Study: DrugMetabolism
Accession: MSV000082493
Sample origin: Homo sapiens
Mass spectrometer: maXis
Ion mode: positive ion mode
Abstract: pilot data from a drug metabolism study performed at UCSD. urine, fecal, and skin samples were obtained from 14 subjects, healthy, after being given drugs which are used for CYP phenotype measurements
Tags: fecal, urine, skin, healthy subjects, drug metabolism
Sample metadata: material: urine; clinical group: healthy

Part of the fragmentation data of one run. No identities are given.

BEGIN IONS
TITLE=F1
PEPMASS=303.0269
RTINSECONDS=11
138.9695 8
162.9970 9
188.9221 8
190.9919 9
200.9749 28
214.9081 10
215.0041 11
218.9447 19
218.9814 52
219.9852 13
220.9751 10
232.9243 16
233.0076 17
236.9571 35
238.8929 9
238.9662 13
242.9911 11
250.9299 15
261.0047 100
262.0051 37
263.0026 15
266.9614 10
276.0864 10
276.9381 9
277.0317 8
284.0332 8
298.9225 11
301.0667 9
END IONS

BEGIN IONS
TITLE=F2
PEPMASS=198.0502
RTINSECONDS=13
80.9404 17
83.0176 7
112.8917 19
136.9260 5
137.0469 6
161.0490 7
176.9070 7
190.9563 4
198.0490 100
END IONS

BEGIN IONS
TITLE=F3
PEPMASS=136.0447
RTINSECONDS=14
81.9548 2
113.0216 4
136.0452 100
END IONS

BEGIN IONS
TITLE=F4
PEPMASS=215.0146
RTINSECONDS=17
112.0809 10
113.0661 9
114.0871 10
115.0769 6
121.0697 11
125.0389 11
126.0878 7
130.0928 8
144.1013 11
149.0093 12
156.1079 9
157.0437 7
157.0932 17
158.0906 46
159.0724 9
175.1183 15
175.1448 9
179.0503 9
187.0778 9
193.9790 12
197.0132 9
199.1111 7
200.0976 31
215.0155 100
END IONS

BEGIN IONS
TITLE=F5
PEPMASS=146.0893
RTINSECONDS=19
85.0229 7
86.0524 4
87.0398 2
87.0585 3
88.0430 2
100.1060 3
101.0224 2
101.0540 4
104.0650 3
111.0055 4
112.9969 4
127.0362 2
128.0160 2
128.0327 2
128.1043 4
129.0139 24
130.0456 4
144.1027 5
146.0891 100
END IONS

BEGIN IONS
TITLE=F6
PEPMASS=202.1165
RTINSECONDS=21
84.0786 1
88.0816 4
100.0753 2
114.0482 4
115.0066 3
115.0357 3
126.9682 2
127.0079 2
143.0664 2
145.0450 2
146.9722 3
155.9874 1
158.1291 5
159.0698 4
159.1321 2
178.9446 1
179.9843 1
181.9964 1
183.0173 2
183.0648 2
184.0747 2
185.0764 1
185.1237 2
191.0757 1
202.1160 100
END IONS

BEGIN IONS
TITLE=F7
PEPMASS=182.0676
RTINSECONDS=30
76.0326 19
108.9488 21
119.0443 17
119.0657 22
124.0383 16
126.0217 19
128.9444 22
141.9540 19
148.0374 27
150.0569 100
155.0543 19
159.0045 16
159.9693 55
163.0736 19
165.0540 24
166.0242 23
166.0490 100
167.0366 13
168.0657 32
END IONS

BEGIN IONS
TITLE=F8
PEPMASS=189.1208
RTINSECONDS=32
85.0543 4
105.0597 12
126.0846 3
142.1141 3
143.1127 14
148.0940 3
157.9992 3
171.1144 4
172.0959 100
173.0944 7
189.1207 78
END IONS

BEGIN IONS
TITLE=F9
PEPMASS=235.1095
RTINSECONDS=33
84.0727 14
86.0941 8
113.9721 7
116.9607 5
120.9452 6
128.0534 5
130.0834 100
131.0893 6
157.0961 8
172.0759 30
178.0373 6
189.1085 8
199.1050 5
202.0134 6
217.0623 8
217.0980 15
235.1093 43
END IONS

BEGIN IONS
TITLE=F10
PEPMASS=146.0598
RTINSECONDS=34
81.0194 3
82.0618 17
87.0209 8
87.0578 4
99.0610 6
101.0360 8
114.0293 6
116.9946 5
128.0658 6
129.0384 7
135.0424 8
136.0154 5
146.0596 100
END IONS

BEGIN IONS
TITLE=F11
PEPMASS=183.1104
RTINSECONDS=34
84.9564 36
106.9408 32
107.9476 27
113.9567 19
123.0856 18
124.0736 100
130.9587 27
141.1008 54
141.9542 31
152.0090 20
155.0531 71
159.9660 30
161.0036 20
164.0526 18
166.0384 29
END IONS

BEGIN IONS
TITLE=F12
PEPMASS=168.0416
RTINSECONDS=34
111.9784 17
124.0466 84
144.9991 25
146.0330 14
149.0336 18
150.0165 10
151.0673 18
151.0927 15
168.0441 100
END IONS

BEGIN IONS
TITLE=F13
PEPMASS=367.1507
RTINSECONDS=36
132.0744 7
144.0784 19
156.0797 19
170.0506 7
182.0497 13
184.0721 21
185.0879 7
188.0668 16
201.1006 18
202.0940 10
205.0956 19
210.0852 8
229.0975 24
230.0799 62
247.1038 56
248.1103 10
258.1110 15
271.1149 9
276.1295 11
294.1310 10
296.0940 9
304.1212 8
314.0989 11
331.1248 17
332.1169 38
350.1281 20
365.1432 12
367.1469 100
END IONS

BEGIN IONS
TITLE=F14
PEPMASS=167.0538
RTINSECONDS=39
84.9530 1
103.0496 1
107.0434 1
110.0314 3
120.0767 31
121.0794 6
131.0449 2
149.0561 2
162.0028 1
167.0538 100
END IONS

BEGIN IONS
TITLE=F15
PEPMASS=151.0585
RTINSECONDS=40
110.0035 8
125.0012 4
151.0565 100
END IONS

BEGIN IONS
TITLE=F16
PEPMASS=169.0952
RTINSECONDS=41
122.0819 9
124.0112 6
141.0353 5
146.9546 7
169.0923 100
END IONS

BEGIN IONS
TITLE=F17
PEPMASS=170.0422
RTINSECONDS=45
94.0060 3
94.0234 14
95.0072 56
123.0476 4
124.0129 2
124.0345 100
125.0354 5
126.0307 2
130.0016 4
133.0916 2
148.0100 3
151.0798 8
152.0299 35
152.1118 8
153.0216 3
154.1377 2
170.0438 89
END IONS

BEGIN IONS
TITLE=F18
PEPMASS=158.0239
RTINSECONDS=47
100.0721 3
106.9859 13
111.0027 4
116.9726 7
121.0602 3
138.9865 6
139.0009 5
140.0668 11
158.0228 100
END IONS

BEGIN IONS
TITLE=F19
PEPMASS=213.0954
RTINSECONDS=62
125.9867 9
143.9965 11
170.0754 14
170.0947 20
170.9151 9
171.0769 10
185.1008 100
186.1129 6
193.9227 10
213.0919 13
END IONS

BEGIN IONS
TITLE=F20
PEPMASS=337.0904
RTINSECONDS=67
122.9608 17
143.0133 100
145.0069 24
161.0206 99
162.0284 19
181.0456 18
182.0740 21
196.9696 30
236.9454 18
311.1211 23
321.2593 17
331.0254 22
END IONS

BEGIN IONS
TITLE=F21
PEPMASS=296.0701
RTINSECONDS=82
120.0778 5
130.0462 28
131.0393 7
154.0232 6
167.0233 100
167.0508 8
167.9827 6
168.0067 12
168.0272 20
168.9357 4
176.0186 4
197.0649 11
214.9744 4
225.1243 4
232.9278 5
232.9864 4
236.0714 4
241.2053 8
268.9259 6
269.0023 4
276.9730 4
277.1739 6
280.9659 4
281.0200 6
296.0676 7
END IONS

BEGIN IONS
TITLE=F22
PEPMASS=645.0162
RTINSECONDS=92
132.0454 25
149.0597 43
211.1166 31
296.8888 24
403.9456 25
437.9329 29
447.9814 31
497.7933 63
502.7834 29
527.3600 32
545.9214 25
555.1160 25
558.0668 29
623.0242 34
642.2844 26
642.7642 35
645.0242 100
END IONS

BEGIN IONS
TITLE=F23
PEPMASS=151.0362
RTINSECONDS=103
110.9684 6
128.9811 5
132.0054 11
136.0762 5
151.0366 100
END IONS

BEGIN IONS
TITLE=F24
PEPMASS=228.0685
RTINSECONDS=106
105.0275 7
109.0925 5
128.9483 11
146.0821 5
146.9599 6
151.0356 10
152.0413 4
169.0942 8
182.0756 5
185.0636 4
186.9533 6
204.9664 9
228.0670 100
END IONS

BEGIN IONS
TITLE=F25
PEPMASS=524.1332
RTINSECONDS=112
152.0661 11
153.0720 5
166.0760 8
167.0920 33
168.0906 5
179.0316 5
182.0802 7
184.0935 12
196.0343 7
214.0515 100
215.0592 14
216.0489 14
265.0121 7
303.9541 13
311.0916 11
350.9354 5
352.8636 7
358.0766 7
405.4279 9
420.7579 5
456.0374 6
461.9687 5
462.9478 9
464.0209 5
468.9343 5
521.1805 6
524.1407 21
END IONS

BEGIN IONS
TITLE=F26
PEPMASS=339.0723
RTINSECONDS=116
145.0633 4
148.0083 3
163.0358 22
164.0417 3
164.0651 2
166.0957 6
239.0859 3
256.0941 3
262.1170 4
270.9172 3
276.9632 3
294.0899 3
296.9847 3
323.0571 3
336.8656 4
337.0413 6
337.1039 100
END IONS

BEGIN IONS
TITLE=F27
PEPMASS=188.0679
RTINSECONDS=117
107.9469 4
116.0459 4
117.0656 5
118.0576 17
118.0778 7
131.9400 5
136.9513 4
143.0691 5
144.0793 21
146.0567 60
147.0657 10
153.0970 6
162.0498 9
162.0795 5
163.9362 7
170.0533 3
181.9470 8
182.9517 3
188.0693 100
END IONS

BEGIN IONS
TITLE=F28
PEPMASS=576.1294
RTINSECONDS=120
100.9948 1
105.0307 2
174.0181 4
180.0629 11
192.0316 8
210.0405 5
218.0096 5
219.0173 2
228.0505 3
236.0235 12
254.0313 10
272.0383 1
309.0876 2
327.1009 5
328.0941 2
345.1105 6
353.0788 3
358.0557 2
371.0858 4
395.0970 2
397.0718 52
398.0764 9
399.0782 5
415.0822 100
416.0342 2
416.0858 14
417.0839 2
433.0906 4
END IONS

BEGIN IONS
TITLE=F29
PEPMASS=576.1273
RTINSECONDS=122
105.0290 8
174.0255 3
180.0643 11
192.0259 3
210.0417 10
218.0116 4
221.0770 4
236.0207 17
237.0289 3
254.0323 12
273.0141 3
276.9957 3
309.0408 3
327.1033 8
328.1084 3
345.1039 5
371.0889 5
372.0880 3
385.7184 3
395.0924 4
397.0727 52
398.0728 10
399.0758 4
415.0800 100
416.0876 22
417.0858 5
418.0892 3
453.0370 3
END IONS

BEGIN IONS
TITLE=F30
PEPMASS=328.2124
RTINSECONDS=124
106.0452 12
110.0530 6
117.0892 9
121.0955 7
145.0339 9
149.0516 6
150.0526 59
176.9551 6
192.0356 7
197.1256 9
245.0792 9
250.9224 8
251.1320 14
252.1355 8
260.0217 19
261.0391 10
262.8762 8
264.0011 6
264.9953 6
268.1080 7
279.9962 7
284.0486 10
295.0289 10
308.0261 8
313.7244 13
322.8389 7
326.0365 31
328.2123 100
END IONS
